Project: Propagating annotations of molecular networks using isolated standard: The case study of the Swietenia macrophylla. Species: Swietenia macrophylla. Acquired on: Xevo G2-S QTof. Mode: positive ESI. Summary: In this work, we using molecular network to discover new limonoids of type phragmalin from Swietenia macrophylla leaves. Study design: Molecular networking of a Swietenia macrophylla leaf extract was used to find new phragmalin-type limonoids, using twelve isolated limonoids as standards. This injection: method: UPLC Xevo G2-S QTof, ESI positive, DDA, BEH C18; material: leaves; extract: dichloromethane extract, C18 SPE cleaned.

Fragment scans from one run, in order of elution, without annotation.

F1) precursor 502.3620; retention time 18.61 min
mz,intensity
133.083,3
147.077,2
163.109,3
165.088,23
177.109,14
209.114,17
247.204,13
253.142,3
271.146,4
291.229,57
292.234,7
315.178,3
335.252,4
359.205,100
360.207,12
381.120,3
422.143,11
423.143,2
424.145,5
485.347,31
486.351,6

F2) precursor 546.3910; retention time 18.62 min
mz,intensity
121.063,3
135.078,2
147.077,9
149.094,9
150.097,3
159.121,3
163.111,11
165.089,28
177.117,3
191.106,3
191.141,4
191.153,3
193.122,2
209.115,2
247.203,100
248.189,2
248.209,17
273.213,4
289.252,2
291.228,71
292.233,13
293.239,3
478.210,2
505.369,2

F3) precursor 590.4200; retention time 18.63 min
mz,intensity
77.038,3
121.065,3
145.096,3
147.078,18
148.073,3
148.081,7
149.092,8
150.089,8
157.094,3
159.114,16
163.112,5
165.162,7
167.078,3
177.119,9
177.128,6
191.141,7
191.152,6
192.142,4
203.176,3
223.099,5
235.155,4
247.203,100
248.202,6
255.902,3
257.996,3
272.871,4
279.037,4
281.058,4
291.227,10
291.240,6
293.236,6
298.129,4
337.091,4
361.938,3
365.149,3
381.153,3

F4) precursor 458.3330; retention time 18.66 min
mz,intensity
315.177,12
441.320,100
442.323,17

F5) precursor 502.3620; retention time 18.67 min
mz,intensity
133.085,4
165.088,24
166.094,2
177.110,13
209.114,15
247.202,15
248.208,3
253.140,2
271.152,8
291.230,54
292.233,8
315.177,5
335.257,6
359.204,100
360.206,11
422.140,8
424.143,4
485.346,31
486.347,7

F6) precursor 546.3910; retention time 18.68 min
mz,intensity
121.064,2
133.081,3
147.078,8
149.096,7
163.108,5
165.089,19
173.091,3
177.109,3
177.125,2
191.137,3
193.118,2
209.114,8
247.202,100
248.206,18
291.228,51
292.232,9
335.261,2

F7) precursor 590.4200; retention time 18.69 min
mz,intensity
122.998,4
135.070,8
145.096,6
149.088,6
149.097,8
149.128,11
151.141,5
159.117,5
160.118,5
162.095,5
163.076,4
163.100,6
163.107,5
165.088,6
169.087,4
175.098,5
177.124,20
178.126,6
187.144,4
191.134,11
205.002,4
219.176,4
237.128,4
240.224,4
247.200,100
248.189,7
248.206,25
249.023,4
267.055,4
271.045,5
275.070,4
291.229,25
348.071,4
477.172,4
507.111,4
554.910,4

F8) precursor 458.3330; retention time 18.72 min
mz,intensity
315.178,12
441.320,100
442.323,17

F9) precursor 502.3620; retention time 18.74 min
mz,intensity
121.064,3
133.080,3
145.098,2
147.076,13
147.118,2
149.096,14
163.105,2
163.111,6
165.089,37
166.090,6
173.129,4
177.126,3
178.127,3
179.110,2
189.039,2
191.132,2
200.874,2
209.115,6
219.201,2
246.083,3
247.202,100
248.192,3
248.208,11
282.998,2
291.212,7
291.231,39
292.235,6
319.041,3
379.100,9
380.104,2
380.121,3
381.116,16
381.135,2
382.119,4
422.136,5
424.140,2

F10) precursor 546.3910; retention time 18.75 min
mz,intensity
89.059,5
93.068,5
117.053,3
121.065,4
131.081,4
131.087,4
137.130,3
144.093,4
145.097,4
147.081,14
147.113,6
149.089,5
149.095,18
149.128,6
159.060,6
159.112,4
160.125,3
161.000,3
163.097,3
163.109,6
163.142,9
173.149,5
191.178,4
205.156,4
207.124,5
215.792,4
219.038,4
222.114,3
247.201,100
248.197,12
248.208,6
291.221,4
397.103,4
423.072,7
438.155,3
505.368,4

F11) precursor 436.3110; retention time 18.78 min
mz,intensity
169.119,3
171.135,68
172.139,4
187.130,3
277.199,100
278.202,7
419.299,26
420.302,3

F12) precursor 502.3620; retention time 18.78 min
mz,intensity
133.084,3
165.088,21
177.110,12
209.115,13
247.202,13
248.205,2
271.152,5
273.219,2
291.230,50
292.234,7
315.177,4
335.260,4
359.205,100
360.207,11
422.143,4
485.345,24
486.351,6

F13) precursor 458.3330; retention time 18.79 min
mz,intensity
89.060,3
119.046,2
121.049,4
121.063,5
135.080,5
147.078,14
149.095,13
149.128,4
157.099,3
163.110,21
165.067,3
165.087,37
166.080,2
166.090,8
177.129,4
178.122,4
191.173,2
193.122,2
207.129,3
209.114,7
229.081,3
240.806,3
247.204,100
248.197,2
248.206,6
248.225,2
259.139,2
289.216,3
291.228,18
292.233,4
292.946,2
315.183,3
340.227,4

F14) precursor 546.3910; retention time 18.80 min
mz,intensity
91.054,9
121.058,4
121.067,9
130.160,5
135.072,5
135.079,14
135.114,6
143.083,6
143.985,5
145.095,15
146.103,5
146.113,6
147.077,9
149.094,13
150.128,6
152.900,6
159.113,21
163.105,12
163.114,10
165.090,13
171.108,4
172.846,10
175.108,9
177.132,13
190.126,7
203.098,12
205.158,5
207.013,6
208.932,5
247.201,100
247.215,16
248.203,16
256.095,5
277.122,4
291.222,5
505.355,16

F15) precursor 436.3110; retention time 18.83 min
mz,intensity
169.120,3
171.135,69
172.139,3
187.130,3
277.199,100
278.202,7
419.298,25
420.302,3

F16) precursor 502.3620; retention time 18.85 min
mz,intensity
133.084,3
165.089,21
177.110,12
209.115,12
247.203,12
253.142,2
271.152,5
291.229,50
292.233,6
315.177,5
335.254,3
359.204,100
360.208,10
422.145,3
485.346,25
486.351,7

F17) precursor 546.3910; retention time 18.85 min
mz,intensity
133.084,2
147.078,11
149.093,4
163.110,7
165.090,18
177.109,3
209.114,9
247.202,100
248.205,13
273.212,2
291.229,62
292.232,13

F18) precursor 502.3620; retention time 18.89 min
mz,intensity
359.204,3
485.346,100
486.349,16

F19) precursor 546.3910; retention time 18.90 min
mz,intensity
133.085,4
165.089,16
177.110,17
191.103,4
209.115,17
211.129,2
221.135,5
247.203,17
253.144,2
273.219,3
291.230,80
292.231,10
297.167,3
315.178,8
335.256,18
336.257,3
359.204,4
403.230,79
404.235,11
485.347,3
529.372,100
530.377,17
531.380,3
546.399,7

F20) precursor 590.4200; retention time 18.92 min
mz,intensity
89.064,3
121.059,3
133.082,3
133.090,3
135.074,3
135.080,3
135.119,3
146.104,4
147.074,12
147.081,12
148.079,3
149.087,8
149.095,8
149.129,3
151.147,3
159.109,3
161.094,4
163.105,8
163.112,15
165.079,4
165.088,6
173.129,4
175.146,3
177.125,6
191.149,3
217.113,5
218.101,2
247.178,4
247.203,100
248.199,10
248.209,11
279.132,3
291.213,4
291.235,8
291.275,3
295.009,3

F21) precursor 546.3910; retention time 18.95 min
mz,intensity
529.372,100
530.376,14

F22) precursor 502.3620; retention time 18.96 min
mz,intensity
133.084,3
147.077,3
165.089,25
177.109,14
209.115,14
247.203,13
253.141,2
271.150,6
291.229,54
292.236,9
315.180,3
335.256,5
359.204,100
360.207,11
422.141,7
424.139,4
485.346,30
486.351,6

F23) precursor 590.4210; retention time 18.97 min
mz,intensity
133.085,3
147.077,9
149.094,6
163.110,9
165.089,20
166.092,3
177.112,9
177.126,2
191.106,2
193.118,2
209.113,8
247.203,100
248.202,9
273.211,2
273.222,3
291.229,93
292.231,12

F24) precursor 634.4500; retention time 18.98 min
mz,intensity
89.056,4
135.076,4
145.101,3
147.076,14
147.085,4
148.083,3
149.093,6
149.099,3
149.128,3
158.109,2
159.114,7
160.114,4
163.077,2
163.108,9
165.090,6
177.109,3
177.127,9
179.109,3
189.122,2
189.158,2
191.139,2
207.133,2
247.204,100
248.203,11
248.219,3
261.224,2
291.230,21
367.914,2

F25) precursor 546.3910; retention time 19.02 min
mz,intensity
133.083,5
147.078,3
149.095,2
165.088,19
166.093,2
177.109,26
191.103,3
209.114,20
211.130,3
221.134,5
235.126,3
247.202,17
253.139,2
271.151,2
273.221,3
274.225,2
279.156,2
291.229,76
292.233,11
297.164,2
315.177,7
317.245,2
335.257,18
336.262,3
359.205,6
403.230,70
404.212,2
404.233,9
529.372,100
530.376,22
531.385,3
546.399,7

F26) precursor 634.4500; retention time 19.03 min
mz,intensity
133.084,3
135.073,2
147.080,9
149.093,4
163.105,4
165.089,16
177.108,5
191.104,3
209.114,4
247.203,79
248.207,6
273.214,6
289.245,3
291.229,100
292.232,10
335.251,3

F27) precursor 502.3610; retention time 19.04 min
mz,intensity
121.068,12
135.081,12
145.099,37
147.077,64
149.087,22
159.120,11
163.110,19
163.146,11
173.124,13
176.011,14
188.014,11
189.033,30
190.039,11
191.027,22
199.015,12
204.030,12
211.050,17
215.052,14
223.071,11
247.199,100
264.970,11
268.973,11
282.993,14
287.113,12
292.981,11
293.121,12
309.023,15
352.075,15
354.090,14
377.066,12
377.100,19
379.106,15
380.099,14
380.114,12
381.112,11
381.125,25

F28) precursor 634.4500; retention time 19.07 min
mz,intensity
133.084,3
175.094,3
177.110,16
191.104,2
209.114,3
221.136,6
247.205,4
265.163,3
291.230,29
292.232,4
309.189,2
317.243,2
335.256,11
336.256,2
491.284,11
492.288,2
617.427,100
618.430,25
619.438,2
634.453,65

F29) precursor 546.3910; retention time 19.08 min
mz,intensity
121.062,4
133.084,8
135.076,3
147.075,18
147.085,4
149.086,6
149.092,14
149.104,3
159.117,3
163.112,16
164.115,4
165.089,44
166.087,8
166.096,5
167.105,6
172.080,3
173.089,3
177.110,8
177.121,3
179.100,5
191.106,6
195.114,3
204.121,3
209.116,6
221.129,3
232.065,4
235.165,3
247.203,100
248.202,9
248.212,10
273.220,3
291.232,81
292.234,14
335.317,3
335.924,3
505.357,4

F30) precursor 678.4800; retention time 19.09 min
mz,intensity
121.056,2
121.097,3
133.085,3
144.088,3
145.096,5
147.077,17
149.095,3
159.081,3
161.094,7
163.073,4
163.110,14
163.121,2
165.090,10
167.104,3
168.867,2
177.101,2
185.119,2
191.105,3
204.186,3
234.928,2
247.202,100
248.203,12
248.218,3
250.973,2
256.815,2
278.093,3
291.230,24
291.247,5
367.093,2
432.739,2
457.224,2
511.985,2

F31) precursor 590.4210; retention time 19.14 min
mz,intensity
133.079,3
147.077,3
163.108,2
165.089,12
167.103,3
175.095,4
177.104,12
177.112,15
209.116,5
211.131,2
221.134,9
221.143,5
235.134,5
247.195,3
247.206,6
253.143,4
255.160,6
265.167,4
273.219,4
279.159,4
289.248,3
291.229,79
292.233,11
292.244,2
309.192,3
317.244,6
335.255,22
359.197,3
359.211,3
447.256,31
448.264,8
485.345,3
529.376,3
573.400,100
574.404,24
590.428,32

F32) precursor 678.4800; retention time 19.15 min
mz,intensity
131.086,4
145.108,3
147.078,23
147.118,5
149.090,4
149.097,6
159.118,5
163.112,7
164.111,5
165.091,4
167.106,3
173.133,3
175.092,6
191.105,11
191.139,5
193.119,6
195.071,3
201.128,3
207.125,5
245.198,6
247.202,100
248.194,13
248.207,22
291.228,44
292.230,4
302.051,3
311.959,3
326.968,4
339.192,9
341.303,9
374.966,3
381.108,5
443.284,5
477.275,4
551.199,3
555.407,3

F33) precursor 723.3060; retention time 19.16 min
mz,intensity
197.094,10
213.092,11
221.129,12
231.115,19
232.118,11
233.127,19
233.136,12
235.111,13
245.094,37
246.100,21
247.110,15
249.091,13
249.125,28
259.109,100
260.114,22
261.123,15
263.104,44
264.108,24
271.110,11
273.088,15
274.092,10
275.105,12
277.122,37
287.106,21
289.118,12
291.138,12
303.135,12
305.115,25
313.120,21
317.114,11
323.127,10
327.134,15
331.127,17
355.135,11
355.153,24
359.125,12

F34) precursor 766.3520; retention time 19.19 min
mz,intensity
369.167,3
429.189,24
430.191,3
491.206,2
509.216,100
510.219,15
551.228,16
552.231,3
587.228,7
605.240,3
766.346,23

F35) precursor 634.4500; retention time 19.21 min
mz,intensity
147.072,11
147.079,23
147.133,6
151.990,6
159.115,9
161.091,11
161.126,11
163.114,10
165.960,6
169.103,7
179.141,7
181.046,6
191.103,7
195.097,6
239.074,7
247.202,100
248.197,9
248.206,23
251.072,6
254.187,6
258.072,8
280.109,6
291.216,10
291.230,14
292.228,32
303.032,6
311.182,6
326.253,6
341.156,8
350.931,6
373.962,7
380.904,8
381.081,9
421.179,7
467.086,6
513.388,6

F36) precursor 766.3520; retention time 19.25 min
mz,intensity
369.168,4
429.188,27
430.194,3
491.204,4
509.216,100
510.219,19
511.220,2
551.224,17
552.240,3
587.229,8
588.233,3
605.237,5
749.506,6
766.344,24

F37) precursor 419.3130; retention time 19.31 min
mz,intensity
145.098,37
147.114,20
157.102,63
159.115,53
161.125,26
161.134,34
169.098,34
171.115,80
171.134,49
173.128,100
183.115,33
185.129,70
187.145,38
189.159,38
191.176,19
195.115,22
197.128,32
199.142,52
201.162,27
203.176,32
209.127,30
211.144,32
213.157,22
215.136,26
215.171,18
227.175,27
239.179,32
255.210,22
267.206,23
295.212,20
309.219,25
335.265,24
341.262,18
391.337,44
401.316,41
402.323,22

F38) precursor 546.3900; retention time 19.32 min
mz,intensity
121.064,10
133.082,14
147.078,17
148.087,10
149.090,37
149.099,13
161.129,9
163.112,17
165.088,61
166.094,9
173.096,11
173.130,18
174.128,9
177.126,11
187.144,14
223.148,14
227.066,9
233.132,9
241.085,14
245.882,9
247.184,10
247.197,43
247.205,100
248.208,36
261.127,21
289.116,9
291.227,84
300.210,11
307.115,15
335.141,10
336.120,10
359.126,11
505.361,26
505.378,12
506.370,12
527.323,14

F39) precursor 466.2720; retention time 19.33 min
mz,intensity
94.061,10
149.999,11
152.048,9
155.073,12
169.092,10
171.133,100
171.142,37
172.141,31
173.992,13
176.002,11
178.005,9
183.139,9
186.995,12
189.015,12
190.996,9
202.001,9
207.108,15
212.103,15
222.104,8
231.073,11
233.060,12
234.073,9
245.104,9
249.098,12
258.956,9
267.873,9
272.105,9
283.988,11
296.148,8
305.109,9
321.064,10
323.041,15
325.154,9
337.048,9
348.146,15
437.309,9

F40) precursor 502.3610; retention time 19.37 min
mz,intensity
133.081,6
147.077,3
165.088,51
166.093,6
177.109,24
193.121,3
209.115,21
210.123,3
221.134,3
221.142,3
247.201,20
247.217,4
253.142,5
271.152,10
273.225,3
291.230,77
292.233,14
315.175,11
335.257,9
359.204,100
360.202,11
360.221,4
381.117,17
382.014,6
383.117,12
384.004,5
421.147,7
422.118,5
422.142,48
423.146,6
424.124,7
424.143,36
440.147,5
442.155,5
485.345,32
486.346,12
